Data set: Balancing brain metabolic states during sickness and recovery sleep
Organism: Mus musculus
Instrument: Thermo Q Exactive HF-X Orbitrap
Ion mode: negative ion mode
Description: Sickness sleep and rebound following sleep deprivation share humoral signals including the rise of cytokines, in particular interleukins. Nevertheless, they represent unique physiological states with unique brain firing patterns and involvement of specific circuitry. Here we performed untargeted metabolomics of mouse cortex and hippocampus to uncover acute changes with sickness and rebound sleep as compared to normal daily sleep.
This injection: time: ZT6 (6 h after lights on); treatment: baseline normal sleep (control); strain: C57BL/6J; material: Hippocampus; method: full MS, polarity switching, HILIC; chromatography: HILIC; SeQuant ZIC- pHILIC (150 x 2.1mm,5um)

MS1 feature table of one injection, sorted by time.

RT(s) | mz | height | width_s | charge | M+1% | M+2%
8 | 166.9936 | 1.2e6 | 11 | - | - | -
10 | 121.0294 | 4.1e6 | 8 | - | - | -
13 | 112.9855 | 8.2e5 | 9 | - | - | -
14 | 101.0608 | 3.9e6 | 7 | - | - | -
14 | 138.0196 | 3.5e6 | 8 | - | - | -
19 | 106.0410 | 3.5e6 | 5 | - | - | -
19 | 107.0362 | 4.4e5 | 6 | - | - | -
19 | 132.0566 | 3.4e5 | 6 | - | - | -
20 | 129.0920 | 2.5e6 | 16 | - | - | -
20 | 152.0352 | 5.2e5 | 9 | - | - | -
21 | 116.9284 | 7.5e5 | 10 | - | - | -
25 | 87.0451 | 3.6e6 | 32 | - | - | -
25 | 112.9855 | 8.5e5 | 14 | - | - | -
25 | 123.0215 | 4.5e5 | 10 | - | - | -
26 | 73.0294 | 2.1e6 | 11 | - | - | -
27 | 101.0243 | 5.4e5 | 33 | - | - | -
30 | 101.0607 | 4.5e6 | 16 | - | - | -
30 | 106.0410 | 4.4e6 | 7 | 1 | 5 | -
30 | 93.0345 | 4.1e6 | 16 | - | - | -
30 | 107.0362 | 6.2e5 | 7 | - | - | -
30 | 132.0566 | 4.3e5 | 7 | - | - | -
32 | 151.0400 | 6.3e5 | 8 | - | - | -
33 | 121.0294 | 4.3e6 | 8 | - | - | -
35 | 143.1076 | 3.5e6 | 22 | - | - | -
35 | 73.0294 | 2.2e6 | 8 | - | - | -
35 | 135.9450 | 6.7e5 | 8 | - | - | -
36 | 93.0345 | 4.0e6 | 13 | - | - | -
36 | 138.0196 | 3.7e6 | 32 | - | - | -
36 | 87.0451 | 3.6e6 | 9 | - | - | -
36 | 255.2329 | 3.0e6 | 39 | - | - | -
36 | 129.0920 | 2.6e6 | 15 | - | - | -
36 | 174.0407 | 1.8e6 | 40 | - | - | -
36 | 171.1390 | 1.7e6 | 56 | - | - | -
38 | 123.0215 | 4.5e5 | 14 | - | - | -
40 | 135.9450 | 7.1e5 | 9 | - | - | -
40 | 151.0400 | 6.6e5 | 9 | - | - | -
40 | 116.9284 | 5.1e5 | 34 | - | - | -
41 | 106.0410 | 3.8e6 | 5 | 1 | 6 | -
41 | 107.0362 | 5.7e5 | 9 | - | - | -
41 | 91.0300 | 4.5e5 | 8 | - | - | -
44 | 87.0451 | 3.1e6 | 7 | - | - | -
45 | 73.0295 | 2.1e6 | 11 | - | - | -
46 | 101.0607 | 4.2e6 | 14 | - | - | -
46 | 129.0920 | 2.5e6 | 5 | - | - | -
46 | 166.9936 | 1.3e6 | 32 | - | - | -
46 | 123.0215 | 4.7e5 | 9 | - | - | -
48 | 101.0607 | 3.9e6 | 5 | - | - | -
50 | 112.9855 | 8.0e5 | 15 | - | - | -
51 | 121.0294 | 4.2e6 | 9 | - | - | -
51 | 151.0400 | 7.0e5 | 7 | - | - | -
52 | 138.0196 | 3.5e6 | 7 | - | - | -
52 | 73.0295 | 2.1e6 | 8 | - | - | -
52 | 123.0215 | 4.3e5 | 6 | - | - | -
53 | 143.1076 | 3.3e6 | 10 | - | - | -
53 | 76.9700 | 4.3e5 | 37 | - | - | -
56 | 151.0400 | 6.6e5 | 13 | - | - | -
56 | 107.0362 | 5.5e5 | 7 | - | - | -
56 | 132.0566 | 4.7e5 | 8 | - | - | -
56 | 136.0515 | 3.6e5 | 7 | - | - | -
56 | 145.0519 | 3.2e5 | 7 | - | - | -
56 | 163.0622 | 3.1e5 | 14 | - | - | -
56 | 148.0515 | 3.1e5 | 7 | - | - | -
57 | 121.0294 | 4.2e6 | 14 | - | - | -
57 | 93.0345 | 3.7e6 | 8 | - | - | -
58 | 135.9450 | 6.9e5 | 16 | - | - | -
58 | 101.0243 | 5.2e5 | 9 | - | - | -
59 | 106.0410 | 4.1e6 | 5 | - | - | -
60 | 73.0295 | 2.2e6 | 10 | - | - | -
65 | 101.0607 | 4.4e6 | 29 | - | - | -
65 | 93.0346 | 4.0e6 | 7 | - | - | -
65 | 89.0244 | 1.4e6 | 51 | - | - | -
65 | 135.9450 | 7.2e5 | 19 | - | - | -
65 | 123.0216 | 4.8e5 | 14 | - | - | -
66 | 121.0294 | 4.4e6 | 26 | - | - | -
66 | 87.0451 | 3.6e6 | 14 | - | - | -
66 | 174.0407 | 1.7e6 | 61 | - | - | -
67 | 157.1233 | 4.5e6 | 6 | - | - | -
67 | 93.0345 | 4.1e6 | 5 | - | - | -
67 | 168.0500 | 5.0e5 | 11 | - | - | -
70 | 143.1077 | 3.5e6 | 27 | - | - | -
73 | 129.0920 | 2.7e6 | 23 | - | - | -
73 | 73.0295 | 2.3e6 | 10 | - | - | -
73 | 865.5042 | 7.2e5 | 8 | 1 | 48 | -
74 | 506.9894 | 2.8e6 | 12 | - | - | -
74 | 473.2826 | 2.8e6 | 10 | 1 | 33 | 7
74 | 421.2267 | 1.2e6 | 9 | - | - | -
74 | 353.2156 | 7.4e5 | 10 | 1 | 26 | -
74 | 132.0566 | 7.3e5 | 7 | - | - | -
74 | 91.0301 | 6.0e5 | 17 | - | - | -
74 | 337.1844 | 4.0e5 | 10 | - | - | -
74 | 673.4820 | 3.2e5 | 9 | - | - | -
74 | 107.0444 | 3.2e5 | 12 | - | - | -
75 | 534.9846 | 3.9e6 | 11 | 1 | 14 | -
75 | 442.9935 | 2.3e6 | 11 | 1 | 10 | -
75 | 416.7610 | 1.5e6 | 8 | 2 | 53 | -
75 | 309.1742 | 6.8e5 | 8 | - | - | -
75 | 412.9830 | 6.1e5 | 11 | - | - | -
75 | 81.2970 | 4.6e5 | 9 | - | - | -
75 | 353.2004 | 4.1e5 | 11 | - | - | -
75 | 882.5302 | 3.7e5 | 10 | - | - | -
75 | 362.2370 | 3.3e5 | 9 | - | - | -
76 | 333.2564 | 4.4e6 | 10 | 1 | 23 | -
76 | 513.2752 | 1.1e6 | 9 | 1 | 27 | -
76 | 810.5309 | 6.5e5 | 8 | 1 | 67 | -
76 | 857.5196 | 5.4e5 | 8 | 1 | 47 | -
76 | 77.7931 | 4.7e5 | 9 | - | - | -
76 | 183.0104 | 4.5e5 | 7 | - | - | -
76 | 77.7938 | 4.0e5 | 9 | - | - | -
76 | 81.2978 | 3.9e5 | 10 | - | - | -
76 | 410.2371 | 3.8e5 | 9 | - | - | -
76 | 369.3007 | 3.5e5 | 13 | - | - | -
76 | 878.4994 | 3.4e5 | 9 | - | - | -
76 | 66.2878 | 3.4e5 | 10 | - | - | -
77 | 305.2483 | 2.4e6 | 10 | 1 | 24 | -
77 | 331.2642 | 1.7e6 | 9 | 1 | 25 | -
77 | 885.5518 | 1.3e6 | 8 | 1 | 56 | 21
77 | 788.5461 | 1.1e6 | 8 | 1 | 45 | -
77 | 509.2885 | 9.4e5 | 12 | 1 | 35 | -
77 | 883.5354 | 8.6e5 | 8 | 1 | 37 | -
77 | 786.5308 | 7.8e5 | 8 | 1 | 50 | -
77 | 241.1445 | 7.7e5 | 10 | - | - | -
77 | 309.1530 | 6.2e5 | 8 | - | - | -
77 | 323.1686 | 6.1e5 | 8 | - | - | -
77 | 832.5150 | 4.6e5 | 7 | 1 | 58 | -
77 | 760.5150 | 4.4e5 | 8 | - | - | -
77 | 507.9928 | 4.1e5 | 10 | - | - | -
77 | 361.1326 | 3.9e5 | 9 | - | - | -
77 | 397.2265 | 3.6e5 | 9 | - | - | -
77 | 502.2941 | 3.6e5 | 7 | - | - | -
77 | 467.3143 | 3.5e5 | 9 | - | - | -
77 | 76.0600 | 3.1e5 | 9 | - | - | -
78 | 301.2173 | 1.5e6 | 9 | - | - | -
78 | 75.8091 | 1.5e6 | 9 | - | - | -
78 | 75.8098 | 1.3e6 | 9 | - | - | -
78 | 299.2590 | 1.2e6 | 20 | 1 | 31 | -
78 | 309.2800 | 9.2e5 | 9 | 1 | 31 | -
78 | 329.2486 | 8.0e5 | 9 | 1 | 36 | -
78 | 267.2330 | 7.5e5 | 9 | - | - | -
78 | 555.2729 | 7.5e5 | 12 | 1 | 47 | -
78 | 307.2643 | 6.0e5 | 10 | - | - | -
78 | 70.3130 | 5.6e5 | 9 | - | - | -
78 | 70.3137 | 5.1e5 | 9 | - | - | -
78 | 277.2175 | 4.0e5 | 8 | - | - | -
78 | 187.0975 | 3.6e5 | 9 | - | - | -
78 | 393.7685 | 3.3e5 | 10 | - | - | -
79 | 253.2175 | 3.8e6 | 10 | 1 | 20 | 10
79 | 270.2075 | 2.5e6 | 11 | 1 | 17 | -
79 | 277.1808 | 1.8e6 | 10 | 1 | 18 | -
79 | 241.2173 | 1.6e6 | 11 | - | - | -
79 | 248.0800 | 8.2e5 | 12 | 2 | 32 | -
79 | 269.2125 | 6.8e5 | 12 | - | - | -
79 | 152.0352 | 5.6e5 | 97 | - | - | -
79 | 447.1342 | 5.3e5 | 10 | - | - | -
79 | 546.3204 | 5.0e5 | 10 | 1 | 41 | -
79 | 269.1394 | 4.9e5 | 12 | - | - | -
79 | 295.2277 | 4.9e5 | 10 | - | - | -
79 | 297.1479 | 4.5e5 | 15 | - | - | -
79 | 275.2016 | 3.2e5 | 15 | - | - | -
81 | 73.0294 | 2.1e6 | 6 | - | - | -
81 | 774.5461 | 1.5e6 | 9 | 1 | 55 | 17
81 | 772.5302 | 1.1e6 | 9 | 1 | 59 | -
81 | 213.1860 | 7.2e5 | 15 | - | - | -
81 | 299.2017 | 7.0e5 | 12 | - | - | -
81 | 726.5452 | 6.4e5 | 11 | - | - | -
81 | 271.2279 | 6.4e5 | 13 | - | - | -
81 | 700.5295 | 4.3e5 | 12 | - | - | -
82 | 199.1703 | 4.5e6 | 11 | 1 | 14 | -
82 | 766.5408 | 2.6e6 | 10 | 1 | 46 | 14
82 | 746.5143 | 2.4e6 | 9 | 1 | 51 | -
82 | 790.5407 | 2.3e6 | 10 | 1 | 54 | -
82 | 762.5090 | 1.9e6 | 8 | 1 | 45 | -
82 | 748.5306 | 1.0e6 | 10 | 1 | 46 | -
82 | 750.5459 | 9.7e5 | 8 | 1 | 43 | -
82 | 764.5263 | 9.0e5 | 8 | 1 | 50 | -
82 | 788.5252 | 6.7e5 | 8 | 1 | 64 | -
82 | 738.5092 | 6.2e5 | 10 | 1 | 63 | -
82 | 742.5401 | 5.4e5 | 8 | 1 | 49 | -
82 | 722.5138 | 5.0e5 | 7 | 1 | 37 | -
82 | 313.2384 | 3.9e5 | 19 | - | - | -
83 | 347.2102 | 4.1e6 | 8 | 2 | 43 | -
83 | 93.0345 | 3.9e6 | 9 | - | - | -
83 | 87.0451 | 3.7e6 | 9 | - | - | -
83 | 171.1390 | 2.1e6 | 27 | - | - | -
83 | 77.2722 | 3.6e5 | 9 | - | - | -
83 | 297.0471 | 3.3e5 | 14 | - | - | -
84 | 70.8169 | 2.7e6 | 4 | - | - | -
84 | 83.0250 | 1.7e6 | 4 | - | - | -
84 | 165.0408 | 1.5e6 | 14 | - | - | -
84 | 109.0406 | 1.4e6 | 4 | - | - | -
84 | 107.0362 | 1.1e6 | 10 | - | - | -
84 | 239.0597 | 1.1e6 | 13 | - | - | -
84 | 132.0566 | 9.6e5 | 3 | - | - | -
84 | 163.0625 | 9.3e5 | 6 | - | - | -
84 | 136.0515 | 9.0e5 | 9 | - | - | -
84 | 82.0410 | 8.0e5 | 4 | - | - | -
84 | 145.0519 | 7.2e5 | 3 | - | - | -
84 | 120.0566 | 6.0e5 | 3 | - | - | -
84 | 77.2715 | 5.3e5 | 8 | - | - | -
84 | 97.0406 | 4.9e5 | 6 | - | - | -
84 | 134.0359 | 3.3e5 | 6 | - | - | -
84 | 655.4222 | 3.1e5 | 10 | - | - | -
85 | 711.4237 | 1.2e6 | 9 | 1 | 46 | 14
85 | 85.0295 | 1.2e6 | 16 | - | - | -
85 | 697.2918 | 8.0e5 | 9 | 1 | 52 | -
85 | 255.2639 | 6.5e5 | 22 | - | - | -
85 | 459.0085 | 4.0e5 | 9 | - | - | -
86 | 101.0607 | 4.4e6 | 4 | - | - | -
86 | 283.2736 | 3.2e6 | 14 | 1 | 9 | -
86 | 283.2716 | 2.5e6 | 16 | 1 | 26 | -
86 | 568.2684 | 1.1e6 | 11 | 1 | 43 | -
86 | 285.2221 | 8.6e5 | 12 | 1 | 32 | -
86 | 223.0283 | 8.1e5 | 16 | - | - | -
86 | 846.5878 | 5.3e5 | 16 | 1 | 51 | -
86 | 313.0787 | 5.2e5 | 14 | - | - | -
86 | 283.2429 | 4.9e5 | 13 | - | - | -
86 | 284.2751 | 4.9e5 | 8 | - | - | -
86 | 283.1775 | 4.3e5 | 17 | - | - | -
86 | 673.4818 | 4.1e5 | 16 | - | - | -
86 | 715.6099 | 3.3e5 | 13 | - | - | -
87 | 820.5727 | 4.5e6 | 19 | 1 | 52 | 14
87 | 70.8175 | 4.1e6 | 16 | - | - | -
87 | 842.5567 | 2.2e6 | 14 | 1 | 49 | 18
87 | 297.2434 | 2.1e6 | 21 | - | - | -
87 | 269.2486 | 2.1e6 | 17 | - | - | -
87 | 311.2956 | 2.0e6 | 16 | 1 | 22 | -
87 | 255.2417 | 9.3e5 | 21 | - | - | -
87 | 71.0684 | 7.5e5 | 17 | - | - | -
87 | 870.5885 | 7.0e5 | 20 | 1 | 54 | -
87 | 699.4980 | 5.6e5 | 16 | 1 | 64 | -
87 | 284.6577 | 5.5e5 | 10 | - | - | -
87 | 693.4127 | 3.9e5 | 10 | - | - | -
88 | 70.8170 | 4.6e6 | 13 | - | - | -
88 | 401.2908 | 2.4e6 | 12 | 1 | 24 | -
88 | 866.5568 | 1.3e6 | 14 | 1 | 66 | -
88 | 71.0677 | 9.3e5 | 16 | - | - | -
88 | 339.3267 | 9.2e5 | 12 | 1 | 25 | -
88 | 329.2696 | 8.6e5 | 10 | 1 | 23 | -
88 | 284.2576 | 7.8e5 | 11 | - | - | -
88 | 792.5409 | 6.9e5 | 14 | - | - | -
88 | 155.1077 | 5.1e5 | 23 | - | - | -
88 | 818.5567 | 4.5e5 | 13 | 1 | 58 | -
88 | 297.2801 | 4.2e5 | 9 | - | - | -
88 | 310.3115 | 4.1e5 | 19 | - | - | -
88 | 371.2803 | 4.1e5 | 9 | - | - | -
88 | 186.1136 | 3.6e5 | 13 | - | - | -
88 | 393.2779 | 3.4e5 | 20 | - | - | -
88 | 849.6064 | 3.3e5 | 13 | - | - | -
89 | 143.1077 | 3.9e6 | 40 | - | - | -
89 | 205.1597 | 1.2e6 | 20 | - | - | -
89 | 794.5569 | 5.9e5 | 21 | 1 | 66 | -
89 | 403.3066 | 5.0e5 | 16 | - | - | -
89 | 255.1980 | 4.9e5 | 12 | - | - | -
89 | 185.1182 | 3.6e5 | 22 | - | - | -
89 | 163.0764 | 3.4e5 | 16 | - | - | -
89 | 221.0820 | 3.0e5 | 17 | - | - | -
91 | 283.2260 | 2.7e6 | 17 | 1 | 10 | -
91 | 128.0352 | 1.9e6 | 43 | - | - | -
91 | 285.1260 | 9.6e5 | 7 | - | - | -
91 | 457.1869 | 8.7e5 | 16 | 1 | 30 | -
91 | 70.5716 | 8.1e5 | 18 | - | - | -
91 | 255.2428 | 7.7e5 | 16 | - | - | -
91 | 284.2282 | 5.5e5 | 16 | - | - | -
91 | 619.2892 | 4.6e5 | 12 | - | - | -
91 | 127.0400 | 4.5e5 | 23 | - | - | -
91 | 373.2959 | 3.6e5 | 8 | - | - | -
91 | 270.2520 | 3.5e5 | 17 | - | - | -
92 | 283.2571 | 4.3e6 | 12 | - | - | -
92 | 182.9641 | 3.9e6 | 4 | - | - | -
92 | 133.0658 | 3.4e6 | 12 | 1 | 10 | -
92 | 296.2594 | 2.9e6 | 13 | 1 | 18 | -
92 | 283.3016 | 2.7e6 | 14 | 1 | 22 | -
92 | 283.2525 | 1.9e6 | 12 | - | - | -
92 | 298.2750 | 1.5e6 | 15 | 1 | 20 | -
92 | 97.0294 | 1.1e6 | 13 | - | - | -
92 | 145.0506 | 9.5e5 | 18 | - | - | -
92 | 344.2807 | 9.4e5 | 16 | 1 | 17 | -
92 | 70.5710 | 9.2e5 | 17 | - | - | -
92 | 255.2251 | 8.7e5 | 11 | - | - | -
92 | 314.2700 | 8.0e5 | 13 | - | - | -
92 | 326.2702 | 6.1e5 | 18 | - | - | -
92 | 848.6038 | 6.0e5 | 21 | - | - | -
92 | 723.5964 | 5.6e5 | 11 | 1 | 35 | -
92 | 298.2465 | 5.6e5 | 13 | - | - | -
92 | 281.8811 | 5.3e5 | 10 | - | - | -
92 | 189.0921 | 4.9e5 | 13 | - | - | -
92 | 552.2736 | 4.3e5 | 11 | - | - | -
92 | 395.2437 | 4.2e5 | 16 | - | - | -
92 | 268.2285 | 3.2e5 | 13 | - | - | -
92 | 114.9362 | 3.2e5 | 19 | - | - | -
92 | 268.2646 | 3.1e5 | 16 | - | - | -
93 | 280.2650 | 1.2e6 | 15 | 1 | 19 | -
93 | 219.1026 | 8.0e5 | 13 | - | - | -
93 | 758.5718 | 3.8e5 | 8 | 1 | 41 | -
93 | 286.2745 | 3.0e5 | 9 | - | - | -
94 | 283.2284 | 1.1e6 | 11 | 1 | 24 | -
94 | 282.2715 | 7.6e5 | 17 | - | - | -
94 | 282.2444 | 3.5e5 | 17 | - | - | -
94 | 417.3222 | 3.0e5 | 14 | - | - | -
95 | 121.0294 | 4.6e6 | 9 | - | - | -
95 | 129.0920 | 2.9e6 | 41 | - | - | -
95 | 242.1763 | 2.7e6 | 8 | 1 | 15 | -
95 | 184.9612 | 1.5e6 | 10 | - | - | -
95 | 312.2545 | 7.5e5 | 15 | 1 | 28 | -
96 | 226.1813 | 7.8e5 | 10 | - | - | -
96 | 528.3098 | 6.4e5 | 12 | - | - | -
96 | 82.0410 | 6.4e5 | 8 | - | - | -
96 | 789.5778 | 4.5e5 | 16 | 1 | 52 | -
96 | 134.0360 | 4.2e5 | 10 | - | - | -
97 | 101.0607 | 4.4e6 | 29 | - | - | -
97 | 87.0451 | 3.8e6 | 17 | - | - | -
97 | 500.2786 | 3.7e6 | 11 | 1 | 29 | 5
97 | 112.9855 | 2.9e6 | 4 | - | - | -
97 | 283.2764 | 7.3e5 | 6 | - | - | -
97 | 464.3146 | 6.9e5 | 12 | - | - | -
97 | 791.5936 | 4.1e5 | 17 | 1 | 69 | -
97 | 212.1656 | 4.0e5 | 7 | - | - | -
97 | 229.1558 | 3.8e5 | 6 | - | - | -
98 | 462.2993 | 1.8e6 | 12 | 1 | 21 | -
98 | 185.0277 | 1.0e6 | 8 | - | - | -
98 | 241.0847 | 6.7e5 | 7 | - | - | -
100 | 478.2941 | 2.3e6 | 11 | 1 | 26 | -
100 | 436.2833 | 7.3e5 | 9 | 1 | 18 | -
100 | 309.0979 | 5.4e5 | 9 | - | - | -
100 | 215.1107 | 4.4e5 | 9 | - | - | -
100 | 214.0544 | 4.2e5 | 7 | - | - | -
101 | 480.3097 | 1.7e6 | 13 | 1 | 26 | -
101 | 171.1027 | 1.3e6 | 21 | - | - | -
101 | 228.1605 | 4.5e5 | 7 | - | - | -
101 | 155.0714 | 3.1e5 | 20 | - | - | -
102 | 84.0090 | 1.3e6 | 88 | - | - | -
102 | 113.0608 | 4.1e5 | 19 | - | - | -
103 | 437.2674 | 2.0e6 | 9 | 1 | 25 | -
103 | 452.2784 | 1.6e6 | 10 | 1 | 23 | -
103 | 300.1816 | 1.2e6 | 7 | 1 | 17 | -
103 | 357.2032 | 9.6e5 | 7 | 1 | 21 | -
103 | 463.2834 | 8.0e5 | 9 | 1 | 19 | -
103 | 604.3263 | 6.7e5 | 9 | 1 | 30 | -
103 | 154.0873 | 6.7e5 | 32 | - | - | -
103 | 199.7695 | 4.3e5 | 7 | - | - | -
103 | 628.3263 | 3.5e5 | 10 | 1 | 35 | -
104 | 584.3577 | 2.5e6 | 9 | 1 | 28 | 6
104 | 172.9913 | 7.4e5 | 18 | - | - | -
104 | 457.2362 | 4.9e5 | 8 | 1 | 23 | -
104 | 522.3566 | 4.8e5 | 10 | 1 | 34 | -
105 | 582.3418 | 3.5e6 | 8 | 1 | 30 | -
105 | 254.1164 | 1.5e6 | 6 | - | - | -
105 | 283.2571 | 7.2e5 | 6 | - | - | -
105 | 149.0607 | 4.1e5 | 22 | - | - | -
105 | 170.1186 | 4.1e5 | 10 | - | - | -
106 | 494.3254 | 3.3e6 | 7 | 1 | 26 | -
106 | 464.2782 | 1.8e6 | 4 | - | - | -
106 | 131.0713 | 1.5e6 | 6 | - | - | -
106 | 151.0399 | 1.0e6 | 111 | - | - | -
106 | 461.2677 | 8.8e5 | 9 | 1 | 22 | -
106 | 157.0870 | 8.2e5 | 11 | - | - | -
106 | 468.2495 | 7.5e5 | 7 | - | - | -
106 | 152.9958 | 6.3e5 | 7 | - | - | -
106 | 520.3410 | 6.3e5 | 10 | 1 | 28 | -
106 | 180.0194 | 6.3e5 | 7 | - | - | -
106 | 214.1449 | 6.1e5 | 4 | - | - | -
106 | 490.2941 | 4.2e5 | 7 | - | - | -
106 | 202.1085 | 4.0e5 | 4 | - | - | -
106 | 580.3262 | 3.3e5 | 6 | - | - | -
106 | 492.3098 | 3.0e5 | 7 | - | - | -
107 | 135.0451 | 1.0e6 | 4 | - | - | -
107 | 172.0979 | 8.8e5 | 4 | - | - | -
107 | 236.1058 | 5.0e5 | 4 | - | - | -
107 | 185.0821 | 4.2e5 | 16 | - | - | -
107 | 165.0557 | 3.4e5 | 6 | - | - | -
108 | 136.0516 | 4.0e6 | 4 | - | - | -
108 | 134.0360 | 4.0e6 | 4 | - | - | -
108 | 190.1449 | 3.9e6 | 4 | - | - | -
108 | 85.0295 | 3.6e6 | 4 | - | - | -
108 | 133.0520 | 3.4e6 | 8 | - | - | -
108 | 264.1370 | 3.3e6 | 3 | - | - | -
108 | 91.0301 | 3.1e6 | 4 | - | - | -
108 | 83.0251 | 2.8e6 | 4 | - | - | -
108 | 124.0516 | 2.7e6 | 4 | - | - | -
108 | 82.0411 | 2.5e6 | 4 | - | - | -
108 | 147.0676 | 2.5e6 | 7 | - | - | -
108 | 123.0563 | 2.4e6 | 4 | - | - | -
108 | 120.0567 | 2.3e6 | 4 | - | - | -
108 | 73.0295 | 2.2e6 | 41 | - | - | -
108 | 171.0670 | 2.0e6 | 4 | - | - | -
108 | 159.0672 | 2.0e6 | 4 | - | - | -
108 | 110.0359 | 1.9e6 | 7 | - | - | -
108 | 157.0515 | 1.8e6 | 4 | - | - | -
108 | 103.0400 | 1.7e6 | 4 | - | - | -
108 | 92.0254 | 1.7e6 | 4 | - | - | -
108 | 190.0544 | 1.6e6 | 3 | - | - | -
108 | 189.0779 | 1.6e6 | 8 | - | - | -
108 | 137.0356 | 1.5e6 | 4 | - | - | -
108 | 95.0251 | 1.5e6 | 10 | - | - | -
108 | 173.0830 | 1.4e6 | 4 | - | - | -
108 | 179.0570 | 1.3e6 | 4 | - | - | -
108 | 111.0200 | 1.1e6 | 4 | - | - | -
108 | 126.0309 | 1.1e6 | 4 | - | - | -
108 | 187.0620 | 1.1e6 | 4 | - | - | -
108 | 173.0464 | 1.0e6 | 3 | - | - | -
108 | 186.1136 | 9.8e5 | 6 | - | - | -
